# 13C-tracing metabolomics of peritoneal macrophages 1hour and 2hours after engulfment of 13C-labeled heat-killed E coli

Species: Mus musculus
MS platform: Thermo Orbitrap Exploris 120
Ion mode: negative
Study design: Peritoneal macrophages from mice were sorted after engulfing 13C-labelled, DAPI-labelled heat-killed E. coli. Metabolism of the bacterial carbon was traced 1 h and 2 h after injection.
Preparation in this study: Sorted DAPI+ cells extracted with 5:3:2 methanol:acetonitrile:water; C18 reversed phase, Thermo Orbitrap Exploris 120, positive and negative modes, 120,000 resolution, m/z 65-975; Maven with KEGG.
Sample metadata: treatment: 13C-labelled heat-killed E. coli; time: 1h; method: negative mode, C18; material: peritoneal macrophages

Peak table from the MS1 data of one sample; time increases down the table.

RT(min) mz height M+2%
1.79 189.077 3.0e5 -
1.79 101.024 2.8e5 -
1.79 281.143 2.5e5 -
1.79 417.213 2.4e5 -
1.79 175.080 1.3e5 -
1.79 406.130 1.2e5 -
1.79 217.010 1.1e5 -
1.79 329.161 9.1e4 -
1.79 74.025 7.5e4 -
1.79 687.272 6.5e4 -
1.79 483.164 5.9e4 -
1.80 257.103 4.5e5 -
1.80 322.000 2.8e5 -
1.80 357.977 2.5e5 40
1.80 519.149 2.4e5 -
1.80 245.139 2.1e5 -
1.80 165.837 1.9e5 -
1.80 363.060 1.8e5 -
1.80 171.066 1.5e5 -
1.80 289.129 1.4e5 -
1.80 343.140 1.2e5 -
1.80 389.146 1.1e5 -
1.80 317.125 1.0e5 -
1.80 269.140 9.2e4 -
1.80 151.040 8.8e4 -
1.80 359.171 8.2e4 -
1.80 436.988 7.5e4 -
1.80 167.834 7.1e4 -
1.80 217.048 6.7e4 -
1.80 181.087 6.3e4 -
1.80 223.101 6.1e4 -
1.80 562.085 6.0e4 -
1.80 249.078 3.6e5 -
1.80 380.051 1.6e5 -
1.80 434.991 1.2e5 -
1.80 143.071 1.1e5 -
1.80 356.016 8.5e4 -
1.80 101.061 8.1e4 -
1.80 289.166 7.9e4 -
1.81 255.088 3.6e5 -
1.81 367.032 1.7e5 -
1.81 290.028 1.3e5 -
1.81 482.254 8.5e4 -
1.81 268.983 8.4e4 -
1.81 319.140 7.3e4 -
1.81 279.160 6.6e4 -
1.81 363.166 6.2e4 -
1.81 342.998 6.1e4 -
1.81 302.073 4.5e5 -
1.81 300.044 4.4e5 -
1.81 194.906 3.6e5 -
1.81 355.029 3.3e5 -
1.81 120.032 3.1e5 -
1.81 301.166 2.0e5 -
1.81 317.161 1.5e5 -
1.81 427.219 6.9e4 -
1.81 76.969 6.8e4 -
1.81 359.011 6.6e4 -
1.81 152.968 6.3e4 -
1.81 384.968 6.2e4 -
1.81 291.145 6.2e4 -
1.81 325.169 6.0e4 -
1.82 377.022 3.0e5 -
1.82 163.840 2.1e5 -
1.82 259.192 1.5e5 -
1.82 416.980 1.5e5 -
1.82 343.125 1.3e5 -
1.82 303.145 1.2e5 -
1.82 262.096 1.1e5 -
1.82 273.127 1.1e5 -
1.82 337.009 1.0e5 -
1.82 377.076 9.5e4 -
1.82 521.119 8.8e4 -
1.82 498.289 8.7e4 -
1.82 300.992 8.6e4 -
1.82 262.025 7.8e4 -
1.82 197.082 7.2e4 -
1.82 235.137 6.3e4 -
1.82 73.029 5.9e4 -
1.82 229.145 5.7e5 -
1.82 431.229 4.9e5 -
1.82 267.073 4.0e5 -
1.82 146.025 2.4e5 -
1.82 279.048 1.8e5 -
1.82 321.081 1.6e5 -
1.82 281.088 1.4e5 -
1.82 297.134 1.1e5 -
1.82 112.015 8.2e4 -
1.82 355.018 7.6e4 -
1.83 342.001 1.4e5 -
1.83 259.155 1.4e5 -
1.83 222.067 1.4e5 -
1.83 357.014 1.1e5 -
1.83 94.925 1.1e5 -
1.83 225.113 8.8e4 -
1.83 381.048 8.1e4 -
1.83 87.045 7.6e4 -
1.83 412.998 6.7e4 -
1.83 80.917 4.3e5 -
1.83 261.026 3.8e5 -
